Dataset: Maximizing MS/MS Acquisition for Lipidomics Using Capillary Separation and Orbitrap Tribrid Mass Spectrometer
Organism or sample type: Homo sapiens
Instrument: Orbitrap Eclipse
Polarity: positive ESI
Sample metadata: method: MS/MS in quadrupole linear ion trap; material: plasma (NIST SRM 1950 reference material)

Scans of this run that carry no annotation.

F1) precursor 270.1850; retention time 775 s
- TALL (above 33% of base peak): 119.028 110.105 109.145 99.998 99.052 91.123 68.946 57.078
- MEDIUM (8-33%): 252.127 158.083 123.025 83.036 81.056 71.053

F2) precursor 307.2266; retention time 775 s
- TALL (above 33% of base peak): 121.030 58.920 57.001
- MEDIUM (8-33%): 289.313 288.987 249.121 247.088 243.202 213.044 149.057 123.084 109.044 95.051 83.063

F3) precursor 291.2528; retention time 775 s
- TALL (above 33% of base peak): 196.990 121.070
- MEDIUM (8-33%): 273.265 164.969 164.007 135.069 123.079 109.140 105.007 95.089 84.968 71.004 56.949
- SHORT (below 8%): 151.083

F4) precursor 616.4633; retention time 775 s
- TALL (above 33% of base peak): 570.139 133.025 119.054 89.079
- MEDIUM (8-33%): 599.341 527.367 459.474 411.335 383.151 309.197 273.265 233.111 177.080 175.210

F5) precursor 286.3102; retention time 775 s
- TALL (above 33% of base peak): 201.008
- MEDIUM (8-33%): 269.181 251.119 137.112 135.015 123.062 109.008 96.999 95.044 85.060 83.045 81.051 68.886 56.990

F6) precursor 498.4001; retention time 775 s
- TALL (above 33% of base peak): 334.696 283.117 133.092 102.096 100.049 89.055
- MEDIUM (8-33%): 421.084 412.697 285.155 239.121 227.154 202.146 123.036 119.084

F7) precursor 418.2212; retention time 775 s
- TALL (above 33% of base peak): 120.047 119.006
- MEDIUM (8-33%): 209.118 191.072 142.071 135.069 132.948 121.056
- SHORT (below 8%): 400.087 277.196 276.837 137.125 136.001 122.050

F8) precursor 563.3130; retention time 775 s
- TALL (above 33% of base peak): 293.160 119.056
- SHORT (below 8%): 527.444 475.196 456.841 405.690 405.035 401.126 353.979 279.298 223.201 149.022 133.069 123.124

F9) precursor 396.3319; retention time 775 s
- TALL (above 33% of base peak): 379.422 378.229 318.257 302.233 239.229 132.899 122.032 120.971 105.119 101.034 85.098 71.044 58.995 56.905

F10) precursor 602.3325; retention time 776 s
- TALL (above 33% of base peak): 468.229 119.109
- MEDIUM (8-33%): 584.368 497.584 496.216 468.684 317.133 258.000 189.067 177.001 171.170 135.105 132.945 89.053

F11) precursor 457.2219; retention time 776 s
- TALL (above 33% of base peak): 299.043 239.069 225.058 221.085 166.927 149.003 120.054 119.098
- MEDIUM (8-33%): 295.161 281.073 227.006 133.050 91.039 73.012

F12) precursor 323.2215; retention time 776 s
- TALL (above 33% of base peak): 305.075 291.161 277.139 263.039 165.080 135.107 133.078 123.114 121.132 115.135 111.040 98.977 95.018 56.961
